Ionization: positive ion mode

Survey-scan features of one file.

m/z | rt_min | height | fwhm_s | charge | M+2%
596.631 | 15.06 | 2.0e1 | 9 | - | -
291.619 | 15.06 | 1.6e1 | 2 | - | -
552.561 | 15.07 | 2.5e1 | 6 | - | -
480.457 | 15.07 | 2.3e1 | 3 | - | -
496.507 | 15.07 | 1.9e1 | 5 | - | -
711.154 | 15.07 | 1.0e1 | 3 | - | -
608.621 | 15.08 | 2.6e1 | 5 | - | -
636.637 | 15.08 | 2.3e1 | 6 | - | -
581.594 | 15.08 | 1.4e1 | 5 | - | -
183.968 | 15.08 | 1.2e1 | 4 | - | -
633.624 | 15.08 | 1.1e1 | 4 | - | -
578.574 | 15.09 | 2.7e1 | 6 | - | -
542.212 | 15.09 | 2.6e1 | 4 | - | -
620.630 | 15.09 | 2.5e1 | 4 | - | -
586.541 | 15.09 | 1.7e1 | 7 | - | -
142.997 | 15.09 | 3.6e1 | 14 | - | -
291.276 | 15.09 | 2.2e1 | 4 | - | -
546.514 | 15.09 | 2.1e1 | 7 | - | -
102.133 | 15.09 | 1.7e1 | 5 | - | -
558.513 | 15.09 | 1.3e1 | 6 | - | -
716.199 | 15.09 | 1.3e1 | 4 | - | -
595.628 | 15.09 | 1.2e1 | 4 | - | -
182.198 | 15.09 | 1.1e1 | 6 | - | -
508.497 | 15.10 | 3.1e1 | 7 | - | -
632.609 | 15.10 | 1.9e1 | 5 | - | -
715.211 | 15.10 | 1.6e1 | 4 | - | -
635.626 | 15.10 | 1.0e1 | 4 | - | -
625.677 | 15.10 | 9.1e0 | 3 | - | -
223.996 | 15.11 | 5.8e1 | 16 | - | -
115.970 | 15.11 | 4.7e1 | 32 | - | -
286.917 | 15.11 | 2.1e1 | 8 | - | -
470.491 | 15.11 | 1.5e1 | 5 | - | -
215.897 | 15.11 | 1.5e1 | 5 | - | -
100.964 | 15.11 | 1.4e1 | 4 | - | -
105.959 | 15.11 | 1.0e1 | 6 | - | -
245.889 | 15.12 | 5.1e1 | 4 | - | -
538.540 | 15.12 | 3.0e1 | 13 | - | -
114.023 | 15.12 | 2.2e1 | 5 | - | -
456.457 | 15.12 | 1.4e1 | 4 | - | -
658.632 | 15.12 | 1.3e1 | 3 | - | -
527.553 | 15.12 | 1.2e1 | 5 | - | -
187.982 | 15.12 | 9.9e0 | 4 | - | -
525.536 | 15.13 | 1.5e1 | 6 | - | -
494.824 | 15.13 | 1.5e1 | 13 | - | -
666.687 | 15.13 | 1.4e1 | 6 | - | -
391.343 | 15.13 | 9.1e0 | 7 | - | -
101.014 | 15.14 | 3.4e1 | 21 | - | -
337.288 | 15.14 | 2.0e1 | 3 | - | -
542.221 | 15.14 | 1.9e1 | 4 | - | -
247.890 | 15.14 | 1.4e1 | 4 | - | -
522.516 | 15.15 | 3.7e1 | 10 | - | -
550.536 | 15.15 | 3.2e1 | 8 | - | -
523.509 | 15.15 | 1.9e1 | 6 | - | -
125.981 | 15.15 | 1.2e1 | 6 | - | -
452.413 | 15.15 | 1.1e1 | 5 | - | -
101.510 | 15.15 | 3.4e1 | 7 | - | -
110.022 | 15.15 | 2.4e1 | 17 | - | -
618.612 | 15.15 | 1.9e1 | 3 | - | -
244.899 | 15.15 | 1.8e1 | 4 | - | -
183.965 | 15.15 | 1.7e1 | 6 | - | -
593.586 | 15.15 | 1.2e1 | 5 | - | -
556.609 | 15.15 | 1.1e1 | 6 | - | -
647.634 | 15.16 | 1.5e1 | 6 | - | -
486.294 | 15.16 | 1.4e1 | 6 | - | -
635.650 | 15.16 | 1.4e1 | 5 | - | -
544.211 | 15.16 | 1.0e1 | 5 | - | -
454.445 | 15.16 | 1.0e1 | 4 | - | -
186.988 | 15.17 | 5.2e1 | 7 | - | -
552.562 | 15.17 | 3.7e1 | 4 | - | -
524.532 | 15.17 | 3.1e1 | 7 | - | -
338.360 | 15.17 | 2.4e1 | 5 | - | -
113.974 | 15.17 | 2.0e1 | 8 | - | -
528.540 | 15.17 | 1.3e1 | 7 | - | -
541.220 | 15.18 | 5.3e1 | 9 | - | -
580.600 | 15.18 | 3.4e1 | 6 | - | -
256.922 | 15.18 | 2.5e1 | 4 | - | -
543.218 | 15.18 | 2.2e1 | 4 | - | -
624.648 | 15.18 | 2.0e1 | 5 | - | -
156.998 | 15.18 | 1.9e1 | 5 | - | -
497.501 | 15.18 | 1.2e1 | 3 | - | -
225.000 | 15.18 | 1.0e1 | 7 | - | -
656.621 | 15.18 | 1.0e1 | 5 | - | -
484.495 | 15.19 | 1.7e1 | 7 | - | -
137.970 | 15.19 | 1.7e1 | 9 | - | -
258.929 | 15.19 | 1.3e1 | 3 | - | -
620.611 | 15.20 | 2.4e1 | 3 | - | -
117.967 | 15.20 | 2.4e1 | 14 | - | -
638.652 | 15.20 | 1.9e1 | 3 | - | -
556.505 | 15.20 | 9.1e0 | 6 | - | -
538.539 | 15.20 | 3.8e1 | 3 | - | -
494.481 | 15.20 | 2.9e1 | 8 | - | -
146.988 | 15.21 | 2.7e1 | 5 | - | -
156.994 | 15.21 | 1.8e1 | 4 | - | -
594.610 | 15.22 | 2.9e1 | 3 | - | -
449.279 | 15.22 | 2.7e1 | 12 | - | -
137.976 | 15.22 | 1.5e1 | 6 | - | -
525.522 | 15.22 | 1.4e1 | 3 | - | -
273.169 | 15.22 | 1.3e1 | 4 | - | -
529.253 | 15.22 | 1.0e1 | 5 | - | -
564.553 | 15.23 | 3.8e1 | 4 | - | -
